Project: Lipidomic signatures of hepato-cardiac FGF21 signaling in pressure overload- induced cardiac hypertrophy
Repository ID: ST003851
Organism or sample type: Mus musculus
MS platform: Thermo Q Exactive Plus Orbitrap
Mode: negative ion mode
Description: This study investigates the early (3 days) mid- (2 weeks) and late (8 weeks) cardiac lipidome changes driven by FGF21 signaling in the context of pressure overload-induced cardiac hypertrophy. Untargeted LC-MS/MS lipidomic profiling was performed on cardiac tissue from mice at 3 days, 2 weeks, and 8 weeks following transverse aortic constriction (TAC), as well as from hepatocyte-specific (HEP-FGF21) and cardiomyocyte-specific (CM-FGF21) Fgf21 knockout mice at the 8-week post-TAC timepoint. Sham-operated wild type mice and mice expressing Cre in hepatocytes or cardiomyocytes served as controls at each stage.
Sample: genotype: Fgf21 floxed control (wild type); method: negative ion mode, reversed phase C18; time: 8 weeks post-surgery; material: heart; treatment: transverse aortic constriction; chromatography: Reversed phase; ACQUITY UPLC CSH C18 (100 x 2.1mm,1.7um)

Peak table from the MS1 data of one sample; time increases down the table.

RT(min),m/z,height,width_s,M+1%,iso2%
18.82,1027.8676,7.0e4,81,-,-
18.82,661.0316,6.4e4,9,-,-
18.82,183.0083,6.0e4,5,-,-
18.82,591.0283,5.9e4,10,-,-
18.83,411.0947,7.2e4,33,-,-
18.83,549.0380,6.2e4,75,-,-
18.83,709.6476,5.9e4,16,-,-
18.83,425.2588,5.8e4,12,-,-
18.84,337.2064,1.4e5,57,-,-
18.84,353.2162,1.2e5,40,-,-
18.84,214.0980,7.3e4,52,-,-
18.86,763.6046,3.4e5,81,-,-
18.86,746.6077,2.4e5,70,-,-
18.86,159.0844,9.5e4,97,-,-
18.86,307.1955,9.3e4,33,-,-
18.86,547.0586,6.0e4,44,-,-
18.87,725.6425,1.8e5,33,42,-
18.87,451.0026,6.0e4,26,-,-
18.87,193.0974,6.6e4,15,-,-
18.89,730.6202,1.6e5,30,31,-
18.89,183.0078,7.5e4,14,-,-
18.90,253.1194,1.2e5,43,-,-
18.90,609.5581,1.1e5,19,-,-
18.91,641.0451,6.9e4,85,-,-
18.92,230.1031,8.4e4,49,-,-
18.92,545.0259,8.3e4,42,-,-
18.92,669.0397,6.5e4,9,-,-
18.93,212.1034,1.5e5,76,-,-
18.93,527.0351,7.2e4,130,-,-
18.93,735.5828,6.2e4,52,-,-
18.93,367.0207,5.8e4,11,-,-
18.94,176.8585,1.6e5,7,-,-
18.94,435.0280,6.5e4,14,-,-
18.94,180.9908,5.8e4,20,-,-
18.96,431.0166,9.7e4,7,-,-
18.96,195.0067,8.1e4,13,-,-
18.96,307.0025,7.3e4,16,-,-
18.96,513.0193,7.3e4,35,-,-
18.96,230.9882,6.8e4,6,-,-
18.96,223.0194,6.7e4,49,-,-
18.96,425.0263,6.2e4,8,-,-
18.97,323.0140,1.2e5,68,-,-
18.97,229.1191,1.1e5,20,-,-
18.97,477.0382,8.3e4,14,-,-
18.97,395.0356,8.3e4,10,-,-
18.97,445.0323,7.6e4,20,-,-
18.97,215.1032,7.5e4,11,-,-
18.97,409.0150,6.3e4,7,-,-
18.97,377.0452,5.8e4,10,-,-
18.98,267.0101,2.2e5,5,-,-
18.98,258.1098,1.8e5,6,-,-
18.98,317.0070,1.7e5,6,-,-
18.98,235.0033,1.7e5,4,-,-
18.98,188.9808,1.7e5,3,-,-
18.98,299.0164,1.7e5,4,-,-
18.98,349.0136,1.6e5,7,-,-
18.98,286.1414,1.5e5,6,-,-
18.98,285.0007,1.5e5,4,-,-
18.98,381.0202,1.4e5,6,-,-
18.98,220.9874,1.4e5,4,-,-
18.98,331.0232,1.3e5,8,-,-
18.98,367.0042,1.3e5,5,-,-
18.98,363.0298,1.3e5,7,-,-
18.98,272.1257,1.3e5,8,-,-
18.98,170.9864,1.2e5,251,-,-
18.98,249.0192,1.1e5,5,-,-
18.98,252.9942,1.1e5,3,-,-
18.98,495.0291,1.1e5,9,-,-
18.98,413.0264,1.0e5,11,-,-
18.98,233.0040,1.0e5,94,-,-
18.98,194.9879,9.8e4,16,-,-
18.98,197.0024,9.7e4,8,-,-
18.98,154.9914,9.4e4,18,-,-
18.98,162.9976,9.1e4,62,-,-
18.98,281.0258,8.8e4,4,-,-
18.98,559.0416,8.6e4,33,-,-
18.98,463.0230,8.6e4,18,-,-
18.98,245.0044,8.0e4,13,-,-
18.98,599.0361,7.8e4,3,-,-
18.98,449.0071,7.5e4,18,-,-
18.98,183.1130,7.4e4,11,-,-
18.98,210.1242,7.1e4,12,-,-
18.98,541.0509,7.0e4,91,-,-
18.98,427.0417,7.0e4,9,-,-
18.98,206.9879,6.9e4,31,-,-
18.98,539.0352,6.9e4,8,-,-
18.98,174.9978,6.8e4,16,-,-
18.98,243.0986,6.4e4,6,-,-
18.98,523.0234,6.4e4,8,-,-
18.98,557.0255,6.4e4,18,-,-
18.98,302.9916,6.2e4,4,-,-
18.98,300.1570,6.1e4,15,-,-
18.98,429.0371,6.1e4,98,-,-
18.98,271.0213,6.0e4,16,-,-
18.98,163.0001,5.9e4,9,-,-
18.99,184.0970,2.8e5,8,-,-
18.99,170.8322,2.7e5,3,-,-
18.99,197.8514,2.3e5,3,-,-
18.99,160.9103,1.9e5,3,-,-
18.99,195.8544,1.8e5,2,-,-
18.99,158.9107,1.8e5,3,-,-
18.99,202.9966,1.7e5,2,-,-
18.99,190.0865,1.7e5,8,-,-
18.99,227.1398,1.6e5,8,-,-
18.99,235.1086,1.4e5,19,-,-
18.99,241.0104,1.4e5,13,-,-
18.99,265.1197,1.4e5,9,-,-
18.99,186.9979,1.4e5,142,-,-
18.99,399.0105,1.3e5,5,-,-
18.99,209.0036,1.2e5,13,-,-
18.99,200.1033,1.2e5,10,-,-
18.99,225.0877,1.1e5,9,-,-
18.99,188.9972,1.1e5,16,-,-
18.99,334.9981,1.1e5,3,-,-
18.99,169.0072,1.1e5,5,-,-
18.99,225.1241,1.1e5,11,-,-
18.99,201.0874,1.1e5,7,-,-
18.99,226.9944,1.0e5,96,-,-
18.99,509.0446,1.0e5,15,-,-
18.99,176.9972,1.0e5,11,-,-
18.99,212.9975,9.8e4,16,-,-
18.99,341.1096,9.5e4,6,-,-
18.99,404.1052,9.2e4,3,-,-
18.99,221.0242,8.7e4,8,-,-
18.99,172.0605,8.7e4,8,-,-
18.99,171.0065,8.5e4,11,-,-
18.99,289.0120,8.1e4,92,-,-
18.99,227.1034,8.0e4,8,-,-
18.99,239.0146,7.9e4,12,-,-
18.99,207.0044,7.1e4,52,-,-
18.99,361.0139,7.0e4,4,-,-
18.99,153.0657,7.0e4,23,-,-
18.99,231.0872,7.0e4,6,-,-
18.99,165.0658,6.9e4,28,-,-
18.99,224.9983,6.8e4,126,-,-
18.99,170.0812,6.5e4,9,-,-
18.99,237.0913,6.4e4,3,-,-
18.99,231.1136,5.8e4,8,-,-
18.99,345.0386,5.8e4,8,-,-
19.00,174.0761,2.3e5,8,-,-
19.00,167.8765,1.6e5,3,-,-
19.00,206.9720,1.4e5,6,-,-
19.00,241.1193,1.3e5,9,-,-
19.00,223.1084,1.0e5,8,-,-
19.00,255.1352,9.4e4,9,-,-
19.00,237.1243,8.5e4,13,-,-
19.00,249.9782,8.0e4,5,-,-
19.00,175.0503,7.6e4,14,-,-
19.00,216.0872,7.4e4,9,-,-
19.00,173.0922,7.4e4,6,-,-
19.00,296.1257,7.1e4,9,-,-
19.00,214.1192,7.0e4,7,-,-
19.00,243.1350,6.5e4,8,-,-
19.00,173.0445,6.2e4,12,-,-
19.00,201.1237,6.1e4,6,-,-
19.01,859.5890,2.1e5,11,-,-
19.01,281.1624,1.8e5,6,-,-
19.01,213.1239,1.8e5,7,-,-
19.01,199.1081,1.7e5,6,-,-
19.01,188.0919,1.7e5,9,-,-
19.01,209.0925,1.5e5,11,-,-
19.01,206.1292,1.4e5,8,-,-
19.01,169.0972,1.1e5,11,-,-
19.01,280.1671,1.1e5,9,-,-
19.01,207.1132,1.0e5,9,-,-
19.01,224.1036,8.5e4,10,-,-
19.01,211.1082,8.4e4,8,-,-
19.01,185.0922,7.5e4,6,-,-
19.01,233.1293,6.5e4,12,-,-
19.01,230.1143,6.4e4,6,-,-
19.02,182.0926,1.2e5,6,-,-
19.02,395.2462,8.7e4,6,-,-
19.02,220.1087,7.2e4,13,-,-
19.02,240.1353,6.8e4,9,-,-
19.02,239.1400,6.7e4,6,-,-
19.02,183.0766,6.5e4,13,-,-
19.02,197.0924,6.4e4,8,-,-
19.02,246.1248,6.4e4,12,-,-
19.02,240.0989,5.9e4,10,-,-
19.02,253.1559,5.8e4,9,-,-
19.02,248.1405,5.8e4,5,-,-
19.04,247.1088,1.5e5,19,-,-
19.04,251.1402,1.4e5,14,-,-
19.04,295.1781,1.1e5,7,-,-
19.04,249.1245,1.1e5,13,-,-
19.04,226.1193,1.0e5,10,-,-
19.04,242.1146,8.9e4,8,-,-
19.04,264.1357,8.7e4,8,-,-
19.04,234.1246,8.6e4,11,-,-
19.04,238.1196,8.1e4,7,-,-
19.04,269.1511,8.0e4,9,-,-
19.04,306.1830,6.4e4,6,-,-
19.04,250.1198,6.3e4,8,-,-
19.04,210.0878,6.1e4,8,-,-
19.04,166.0499,5.9e4,30,-,-
19.04,276.1357,5.8e4,6,-,-
19.04,251.1038,5.8e4,13,-,-
19.05,248.9606,1.4e5,6,-,-
19.05,267.1354,1.3e5,8,-,-
19.05,180.9723,9.0e4,5,-,-
